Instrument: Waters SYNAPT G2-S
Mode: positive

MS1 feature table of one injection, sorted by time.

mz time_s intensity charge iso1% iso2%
400.340 177 1.1e3 - - -
897.582 177 1.1e3 - - -
1089.565 177 9.8e2 - - -
461.146 178 2.5e3 - - -
925.622 178 1.9e3 - - -
439.141 178 1.5e3 - - -
332.594 178 1.2e3 - - -
589.405 178 1.1e3 - - -
332.616 178 1.0e3 - - -
343.293 178 9.6e2 - - -
522.593 179 1.9e3 - - -
1101.715 179 1.8e3 - - -
957.660 179 1.8e3 - - -
913.458 179 1.7e3 - - -
1057.695 179 1.6e3 - - -
154.059 179 1.5e3 - - -
649.311 179 1.3e3 - - -
695.431 179 1.2e3 - - -
765.378 179 1.2e3 - - -
361.038 181 6.2e3 - - -
345.065 181 5.9e3 - - -
170.032 181 3.3e3 - - -
134.019 181 2.6e3 - - -
212.034 181 1.7e3 - - -
693.618 181 1.2e3 - - -
219.174 181 1.2e3 - - -
149.993 181 1.1e3 - - -
350.143 181 1.0e3 - - -
737.474 181 9.9e2 - - -
612.178 182 2.6e3 1 42 -
228.097 182 2.2e3 - - -
178.059 182 2.0e3 - - -
424.118 182 1.7e3 - - -
408.146 182 1.5e3 - - -
585.138 183 3.5e3 - - -
569.165 183 2.2e3 - - -
386.165 183 2.1e3 - - -
696.637 183 2.1e3 - - -
210.087 183 1.5e3 - - -
832.498 183 1.3e3 - - -
246.108 184 6.1e3 - - -
347.105 184 5.3e3 - - -
104.107 184 5.0e3 - - -
258.109 184 4.1e3 - - -
640.583 184 3.8e3 - - -
236.079 184 3.7e3 - - -
269.302 184 1.7e3 - - -
913.468 184 1.7e3 - - -
761.390 184 1.6e3 - - -
300.288 184 1.3e3 - - -
948.712 184 1.2e3 - - -
1045.554 184 1.1e3 - - -
1016.677 184 1.1e3 - - -
523.469 184 1.0e3 - - -
321.130 185 5.5e3 - - -
409.181 185 4.7e3 1 22 -
721.488 185 2.7e3 - - -
403.359 185 2.6e3 - - -
1013.676 185 2.6e3 - - -
236.992 185 2.5e3 - - -
311.293 185 2.2e3 - - -
533.341 185 1.9e3 - - -
241.155 185 1.9e3 - - -
193.082 185 1.5e3 - - -
717.362 185 1.5e3 - - -
463.329 185 1.5e3 - - -
445.289 185 1.4e3 - - -
611.349 185 1.4e3 - - -
371.223 185 1.3e3 - - -
553.314 185 1.3e3 - - -
509.234 185 1.3e3 - - -
971.649 185 1.3e3 - - -
411.087 185 1.2e3 - - -
335.146 185 1.2e3 - - -
314.339 185 1.1e3 - - -
713.210 185 1.1e3 - - -
309.278 185 1.1e3 - - -
485.300 185 9.9e2 - - -
849.440 185 9.6e2 - - -
906.253 186 4.9e3 - - -
762.212 186 3.0e3 - - -
999.685 186 3.0e3 - - -
410.283 186 2.6e3 - - -
761.559 186 2.0e3 - - -
841.671 186 1.8e3 - - -
817.632 186 1.7e3 - - -
809.531 186 1.5e3 - - -
759.549 186 1.3e3 - - -
793.543 186 1.2e3 - - -
765.507 186 1.2e3 - - -
831.646 186 1.1e3 - - -
277.104 187 4.8e3 - - -
346.309 187 4.0e3 - - -
340.392 187 3.9e3 - - -
241.272 187 2.9e3 - - -
719.527 187 2.5e3 - - -
485.357 187 2.4e3 - - -
749.519 187 1.9e3 - - -
688.193 187 1.8e3 - - -
677.453 187 1.8e3 - - -
719.503 187 1.7e3 - - -
579.350 187 1.7e3 - - -
465.207 187 1.6e3 - - -
423.197 187 1.6e3 - - -
355.068 187 1.5e3 - - -
693.335 187 1.5e3 - - -
936.571 187 1.4e3 - - -
1001.514 187 1.3e3 - - -
628.383 187 1.3e3 - - -
411.280 187 1.3e3 - - -
331.237 187 9.9e2 - - -
853.661 187 8.6e2 - - -
609.377 187 8.3e2 - - -
162.113 188 3.1e3 - - -
789.609 188 2.9e3 - - -
1013.650 188 2.7e3 - - -
1059.282 188 2.3e3 - - -
980.271 188 2.2e3 1 97 70
1014.679 188 2.1e3 - - -
188.067 188 1.9e3 - - -
731.526 188 1.8e3 - - -
667.602 188 1.8e3 - - -
780.250 188 1.6e3 - - -
332.670 188 1.5e3 - - -
561.259 188 1.4e3 - - -
615.449 188 1.1e3 - - -
612.553 188 1.0e3 - - -
1014.665 189 3.0e3 1 62 -
705.506 189 3.0e3 - - -
663.453 189 2.9e3 - - -
957.674 189 2.9e3 - - -
869.695 189 2.2e3 - - -
825.415 189 1.8e3 - - -
332.559 189 1.5e3 - - -
696.429 189 1.4e3 - - -
828.647 189 1.4e3 - - -
638.567 189 1.2e3 - - -
719.517 190 3.6e3 1 69 -
843.676 190 3.4e3 - - -
229.154 190 2.9e3 - - -
717.512 190 2.7e3 - - -
692.614 190 2.7e3 - - -
497.238 190 2.5e3 - - -
244.081 190 2.1e3 - - -
773.597 190 1.7e3 - - -
848.505 190 1.6e3 - - -
762.565 190 1.5e3 - - -
779.262 190 1.5e3 - - -
556.442 190 1.4e3 - - -
637.386 190 1.4e3 - - -
610.181 191 5.7e3 1 60 -
815.644 191 3.9e3 1 70 -
747.539 191 3.2e3 - - -
204.098 191 2.8e3 - - -
831.678 191 2.6e3 - - -
310.213 191 2.4e3 - - -
943.694 191 1.7e3 - - -
986.708 191 1.6e3 - - -
262.129 191 1.6e3 - - -
858.690 191 1.6e3 - - -
818.662 191 1.5e3 - - -
463.264 191 1.3e3 - - -
414.158 191 1.2e3 - - -
505.208 191 1.2e3 - - -
672.404 191 1.1e3 - - -
495.110 193 3.5e3 - - -
803.648 193 3.2e3 - - -
429.232 193 2.7e3 - - -
827.645 193 2.6e3 - - -
374.326 193 2.0e3 - - -
799.616 193 1.7e3 - - -
664.460 193 1.7e3 - - -
802.629 193 1.7e3 - - -
488.308 193 1.7e3 - - -
765.497 193 1.4e3 - - -
761.598 193 1.3e3 - - -
771.572 193 1.3e3 - - -
411.284 193 1.3e3 - - -
674.500 193 1.2e3 - - -
281.050 193 1.2e3 - - -
479.276 193 1.1e3 - - -
437.312 194 4.3e3 - - -
365.104 194 4.0e3 - - -
731.520 194 3.8e3 - - -
392.092 194 3.7e3 - - -
284.330 194 3.5e3 - - -
813.633 194 2.6e3 - - -
677.473 194 2.2e3 - - -
383.251 194 2.1e3 - - -
844.680 194 1.8e3 - - -
749.527 194 1.7e3 - - -
718.508 194 1.7e3 - - -
691.264 194 1.7e3 - - -
320.073 194 1.6e3 - - -
843.659 194 1.6e3 - - -
416.372 194 1.6e3 - - -
760.567 194 1.5e3 - - -
437.203 194 1.5e3 - - -
855.665 194 1.4e3 - - -
366.159 194 1.1e3 - - -
883.705 194 1.1e3 - - -
495.120 195 4.2e3 - - -
841.660 195 3.7e3 - - -
733.536 195 3.7e3 1 62 -
332.358 195 3.0e3 - - -
817.660 195 2.7e3 - - -
722.505 195 2.7e3 - - -
351.068 195 2.7e3 - - -
855.678 195 2.5e3 - - -
731.534 195 2.2e3 - - -
320.293 195 2.2e3 - - -
787.585 195 2.2e3 - - -
465.259 195 2.2e3 - - -
801.637 195 2.0e3 - - -
519.178 195 1.9e3 - - -
383.244 195 1.8e3 - - -
678.474 195 1.8e3 - - -
753.470 195 1.6e3 - - -
904.689 195 1.5e3 1 78 -
785.593 195 1.3e3 - - -
760.449 195 1.3e3 - - -
607.462 195 1.2e3 - - -
593.446 195 1.1e3 - - -
499.106 196 4.5e3 1 29 -
705.497 196 4.4e3 1 53 -
829.659 196 4.0e3 1 41 -
717.173 196 3.6e3 - - -
203.053 196 3.1e3 - - -
801.630 196 3.0e3 - - -
787.614 196 2.3e3 1 57 -
585.285 196 2.2e3 - - -
789.635 196 2.2e3 - - -
321.057 196 2.2e3 - - -
1000.687 196 2.2e3 - - -
703.504 196 2.1e3 1 55 -
259.128 196 2.0e3 - - -
857.696 196 1.9e3 - - -
839.643 196 1.7e3 - - -
692.490 196 1.7e3 - - -
788.608 196 1.6e3 - - -
332.577 196 1.5e3 - - -
751.486 196 1.4e3 - - -
485.299 196 1.4e3 - - -
837.576 196 1.2e3 - - -
971.719 196 1.1e3 - - -
993.742 196 9.2e2 - - -
369.427 197 5.7e3 - - -
294.154 197 4.1e3 - - -
348.324 197 3.6e3 - - -
745.537 197 2.9e3 - - -
816.655 197 2.5e3 - - -
585.355 197 2.2e3 - - -
985.693 197 2.2e3 - - -
564.356 197 2.2e3 - - -
717.499 197 2.1e3 - - -
721.514 197 1.9e3 - - -
925.615 197 1.9e3 - - -
762.222 197 1.7e3 - - -
781.389 197 1.6e3 - - -
869.440 197 1.6e3 - - -
814.637 197 1.5e3 - - -
743.526 197 1.4e3 - - -
793.522 197 1.4e3 - - -
649.477 197 1.3e3 - - -
720.530 197 1.2e3 - - -
637.463 197 1.2e3 - - -
693.337 197 1.2e3 - - -
332.380 197 1.1e3 - - -
832.679 197 9.8e2 - - -
666.599 198 4.2e3 - - -
429.374 198 2.7e3 - - -
733.519 198 2.4e3 - - -
577.366 198 1.8e3 - - -
722.514 198 1.8e3 - - -
242.284 198 1.7e3 - - -
463.326 198 1.6e3 - - -
415.247 198 1.3e3 - - -
613.179 198 1.3e3 - - -
521.327 198 1.2e3 - - -
475.150 198 1.0e3 - - -
761.563 199 2.6e3 - - -
471.108 199 2.2e3 - - -
813.622 199 2.0e3 1 67 -
759.549 199 1.8e3 - - -
948.711 199 1.5e3 - - -
600.466 199 1.2e3 - - -
233.078 199 1.2e3 - - -
332.456 200 1.6e3 - - -
489.317 200 1.6e3 - - -
717.166 200 1.5e3 - - -
638.566 200 1.3e3 - - -
1027.638 200 9.1e2 - - -
761.215 201 5.5e3 - - -
691.484 201 3.1e3 - - -
183.194 201 2.2e3 - - -
845.687 201 1.7e3 - - -
463.262 201 1.5e3 - - -
761.574 201 1.4e3 - - -
892.547 201 1.4e3 - - -
488.303 201 1.1e3 - - -
703.492 202 2.5e3 - - -
371.225 202 2.3e3 - - -
332.306 202 2.2e3 - - -
1000.694 202 1.7e3 - - -
958.679 202 1.7e3 - - -
173.129 202 1.6e3 - - -
693.485 202 1.3e3 - - -
332.540 202 1.3e3 - - -
699.405 202 1.2e3 - - -
1024.613 202 1.2e3 - - -
455.137 202 1.1e3 - - -
810.548 202 1.1e3 - - -
705.504 203 3.6e3 - - -
585.349 203 1.5e3 - - -
827.651 203 1.5e3 - - -
673.334 203 1.4e3 - - -
338.247 203 1.4e3 - - -
832.494 203 1.4e3 - - -
663.463 203 1.3e3 - - -
429.088 203 1.1e3 - - -
612.502 203 9.1e2 - - -
382.253 205 4.3e3 - - -
312.362 205 2.5e3 - - -
597.336 205 2.1e3 - - -
759.562 205 1.9e3 - - -
520.330 205 1.7e3 - - -
737.361 205 1.5e3 - - -
430.241 205 1.5e3 - - -
353.217 205 1.5e3 - - -
369.383 205 1.3e3 - - -
1080.793 205 1.2e3 - - -
609.378 205 1.2e3 - - -
366.159 205 1.2e3 - - -
349.328 205 1.1e3 - - -
615.449 205 1.0e3 - - -
656.528 205 9.1e2 - - -
499.103 206 3.4e3 - - -
509.284 206 2.8e3 - - -
178.951 206 2.1e3 - - -
773.570 206 2.0e3 - - -
981.274 206 1.8e3 - - -
693.454 206 1.7e3 - - -
745.528 206 1.4e3 - - -
723.503 206 1.3e3 - - -
458.272 206 1.2e3 - - -
593.436 206 1.1e3 - - -
437.233 206 1.1e3 - - -
781.392 206 1.0e3 - - -
425.309 206 9.8e2 - - -
747.551 207 2.6e3 1 66 -
283.262 207 2.3e3 - - -
485.354 207 2.1e3 - - -
612.184 207 2.0e3 - - -
389.249 207 1.5e3 - - -
605.451 207 1.4e3 - - -
665.422 207 1.1e3 - - -
483.360 207 9.4e2 - - -
1118.343 208 3.2e3 - - -
733.533 208 2.9e3 - - -
553.310 208 2.3e3 - - -
705.488 208 1.6e3 - - -
707.482 208 1.5e3 - - -
691.498 208 1.4e3 - - -
621.406 208 1.3e3 - - -
788.471 208 1.3e3 - - -
400.340 208 1.2e3 - - -
986.708 208 1.2e3 - - -
521.302 208 9.9e2 - - -
813.593 208 9.1e2 - - -
212.842 209 4.4e3 - - -
327.077 209 2.1e3 - - -
688.197 209 1.8e3 - - -
365.276 209 1.6e3 - - -
625.285 209 1.2e3 - - -
346.345 209 1.0e3 - - -
258.279 210 6.6e3 1 23 -
663.451 210 2.5e3 - - -
400.377 210 1.5e3 - - -
849.514 210 1.3e3 - - -
749.517 210 1.2e3 - - -
913.468 210 1.1e3 - - -
732.443 210 9.6e2 - - -
664.455 211 2.0e3 - - -
678.469 211 1.6e3 - - -
332.606 211 1.4e3 - - -
600.469 211 1.1e3 - - -
157.170 211 9.3e2 - - -
363.305 212 1.4e3 - - -
485.346 212 1.4e3 - - -
331.237 212 1.1e3 - - -
634.444 212 1.1e3 - - -
300.289 213 4.1e3 - - -
196.868 213 3.4e3 - - -
922.416 213 2.8e3 - - -
762.212 213 2.4e3 - - -
779.255 213 2.2e3 1 75 -
520.333 213 2.2e3 - - -
831.216 213 2.0e3 - - -
696.435 213 1.7e3 - - -
700.421 213 1.1e3 - - -
